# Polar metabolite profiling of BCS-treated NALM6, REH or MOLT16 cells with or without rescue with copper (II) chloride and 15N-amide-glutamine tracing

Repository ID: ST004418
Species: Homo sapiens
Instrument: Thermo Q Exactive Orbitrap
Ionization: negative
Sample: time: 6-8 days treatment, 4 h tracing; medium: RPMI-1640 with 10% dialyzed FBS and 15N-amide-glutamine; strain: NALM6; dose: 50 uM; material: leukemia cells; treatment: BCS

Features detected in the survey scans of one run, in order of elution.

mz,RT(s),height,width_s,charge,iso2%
92.026,138,1.6e5,143,-,-
745.560,138,1.2e5,24,-,-
221.083,138,1.2e5,6,-,-
171.104,141,4.9e5,27,-,-
213.975,141,1.4e5,9,-,-
165.998,142,1.3e5,10,-,-
438.992,142,1.2e5,23,-,-
443.039,143,1.1e5,9,-,-
106.042,144,1.5e6,6,-,-
503.983,144,1.0e6,4,1,8
109.042,144,6.7e5,89,-,-
132.058,144,5.7e5,6,-,-
703.997,144,4.0e5,10,1,-
83.025,144,3.9e5,153,-,-
91.030,144,3.4e5,135,-,-
163.064,144,3.4e5,6,-,-
120.058,144,3.2e5,6,-,-
148.053,144,3.1e5,4,-,-
82.041,144,3.1e5,6,-,-
124.053,144,2.4e5,19,-,-
130.043,144,2.2e5,6,-,-
179.001,144,1.7e5,15,-,-
623.980,144,1.4e5,6,1,42
179.058,144,1.3e5,7,-,-
110.993,144,1.2e5,42,-,-
277.029,145,9.7e5,8,1,7
236.003,145,1.9e6,8,1,4
125.989,145,1.3e6,9,-,-
192.014,145,1.3e6,10,1,-
141.984,145,1.2e6,7,-,-
126.997,145,8.9e5,12,-,-
279.992,145,7.0e5,7,-,-
127.987,145,4.1e5,9,-,-
197.013,145,3.8e5,9,-,-
143.981,145,3.4e5,10,-,-
128.994,145,3.3e5,9,-,-
206.005,145,2.7e5,12,-,-
153.024,145,2.6e5,16,-,-
176.037,145,1.9e5,10,-,-
560.992,145,1.8e5,6,1,-
183.104,145,1.7e5,10,-,-
214.146,145,1.6e5,7,-,-
179.000,145,1.4e5,9,-,-
112.990,145,1.4e5,6,-,-
334.051,146,4.6e5,6,1,-
129.057,147,7.4e5,10,-,-
518.052,147,7.3e5,6,1,-
107.063,147,7.3e5,7,-,-
95.025,147,2.6e5,16,-,-
276.012,147,2.2e5,10,-,-
94.030,147,1.9e5,16,-,-
207.013,147,1.9e5,12,-,-
526.166,147,1.8e5,4,1,-
82.030,147,1.7e5,199,-,-
112.987,147,1.6e5,13,-,-
178.985,147,1.5e5,9,-,-
213.965,147,1.5e5,9,-,-
229.024,147,1.3e5,15,-,-
166.016,147,1.3e5,7,-,-
149.995,147,1.3e5,10,-,-
277.010,147,1.2e5,6,-,-
515.982,148,3.2e5,12,1,-
497.094,148,2.7e5,7,1,-
661.057,148,1.9e6,8,1,13
461.042,148,1.8e6,23,1,3
133.042,148,1.1e6,9,-,-
136.055,148,1.0e6,9,-,-
151.053,148,7.7e5,9,-,-
167.047,148,3.3e5,9,-,-
199.008,148,3.0e5,13,-,-
157.088,148,2.9e5,24,-,-
117.047,148,2.9e5,9,-,-
122.026,148,2.8e5,39,-,-
112.042,148,2.6e5,10,-,-
105.047,148,2.6e5,24,-,-
137.037,148,2.5e5,74,-,-
173.120,148,2.5e5,10,-,-
421.018,148,1.9e5,3,-,-
106.018,148,1.9e5,7,-,-
139.053,148,1.7e5,16,-,-
137.026,148,1.7e5,16,-,-
278.013,148,1.6e5,6,-,-
177.032,148,1.5e5,46,-,-
93.046,148,1.5e5,9,-,-
193.026,148,1.3e5,13,-,-
140.037,148,1.3e5,16,-,-
232.025,148,1.2e5,6,-,-
147.058,150,4.1e5,25,-,-
178.985,151,1.5e5,6,-,-
290.991,151,1.4e5,19,-,-
183.996,152,1.3e5,13,-,-
182.988,154,7.5e5,16,-,-
179.000,154,1.9e5,27,-,-
130.043,154,1.4e5,9,-,-
185.083,154,1.3e5,34,-,-
150.003,155,1.9e6,80,-,-
122.009,155,6.8e5,68,1,-
135.101,155,1.6e5,6,-,-
152.037,155,1.4e5,56,-,-
178.987,157,1.5e5,9,-,-
151.041,157,1.5e5,43,-,-
148.989,157,1.3e5,12,-,-
192.068,158,2.6e5,21,-,-
178.985,158,1.9e5,28,-,-
178.930,158,1.2e5,40,-,-
173.003,160,1.4e5,16,-,-
364.062,161,8.4e5,26,1,-
261.937,161,6.5e5,16,1,-
126.013,163,6.5e5,16,-,-
147.031,163,3.5e5,83,-,-
128.010,163,2.1e5,13,-,-
247.073,163,1.6e5,22,-,-
310.003,164,4.1e5,18,1,2
413.943,164,2.9e5,24,1,17
101.061,164,2.8e5,36,-,-
179.002,164,2.4e5,22,-,-
519.070,164,2.2e5,30,1,-
151.007,164,1.6e5,49,-,-
171.068,164,1.6e5,40,-,-
260.029,166,3.5e5,31,-,-
163.053,166,1.8e5,53,-,-
135.054,166,1.7e5,6,-,-
260.035,166,1.7e5,18,-,-
148.989,166,1.4e5,7,-,-
266.013,166,1.2e5,13,-,-
170.010,167,3.4e5,15,-,-
84.009,167,2.3e5,37,-,-
200.003,167,1.3e5,19,-,-
180.997,169,1.3e5,62,-,-
149.994,169,1.3e5,6,-,-
260.531,170,1.3e5,20,-,-
147.022,172,1.5e6,94,-,-
161.991,172,9.9e5,80,-,-
144.032,172,3.0e5,34,-,-
166.986,172,1.4e5,49,-,-
180.989,173,1.5e6,81,-,-
209.004,175,6.0e5,71,-,-
100.041,175,3.2e5,21,-,-
190.056,175,1.8e5,22,-,-
415.008,175,1.3e5,19,-,-
563.019,176,3.6e5,18,1,-
135.053,176,1.9e5,19,-,-
135.016,176,1.4e5,15,-,-
197.997,176,1.4e5,12,-,-
309.019,176,1.4e5,18,-,-
339.030,178,1.8e6,20,1,6
143.073,178,1.6e5,72,-,-
577.090,178,1.6e5,16,1,-
197.977,178,1.2e5,13,-,-
151.995,178,1.2e5,42,-,-
548.063,179,1.7e5,13,1,-
353.050,179,3.8e5,13,1,-
734.007,179,1.5e5,16,-,-
299.041,179,1.4e5,15,-,-
295.040,179,1.3e5,19,-,-
368.966,179,1.3e5,13,1,-
116.037,179,1.2e5,30,-,-
108.005,179,1.2e5,24,-,-
192.031,179,1.1e5,15,-,-
198.991,181,1.6e6,27,-,-
366.970,181,1.4e6,18,-,-
397.947,181,1.1e6,27,1,13
533.993,181,5.2e5,16,-,-
407.002,181,3.5e5,27,1,11
224.979,181,3.2e5,50,-,-
442.933,181,2.5e5,31,-,-
253.047,181,2.2e5,22,1,-
179.001,181,2.1e5,10,-,-
123.904,181,1.2e5,19,-,-
512.062,182,1.3e5,17,1,-
199.983,182,9.5e5,28,-,-
179.047,182,1.5e5,28,-,-
186.115,184,8.0e5,24,-,-
219.042,184,2.8e5,18,-,-
197.978,184,1.4e5,15,-,-
197.980,184,1.4e5,15,-,-
198.042,184,1.1e5,18,-,-
223.986,185,5.8e5,57,-,-
209.058,185,3.8e5,22,-,-
122.997,185,1.9e5,67,-,-
199.992,185,1.8e5,24,-,-
197.997,185,1.6e5,16,-,-
198.987,185,1.2e5,28,-,-
200.987,185,1.1e5,16,-,-
132.058,187,2.3e5,6,-,-
179.993,187,1.9e5,56,-,-
172.959,187,1.4e5,16,-,-
130.043,187,1.1e5,6,-,-
564.003,188,3.2e5,13,-,-
148.025,188,1.2e5,56,-,-
340.014,189,2.5e5,15,1,-
179.001,190,1.9e5,16,-,-
490.882,191,8.0e5,37,-,-
202.037,191,2.3e5,16,-,-
492.877,191,1.9e5,31,1,-
213.983,191,1.5e5,44,-,-
149.001,191,1.4e5,9,-,-
113.026,193,1.1e5,52,-,-
287.998,194,2.1e5,25,-,-
193.063,194,2.0e5,32,-,-
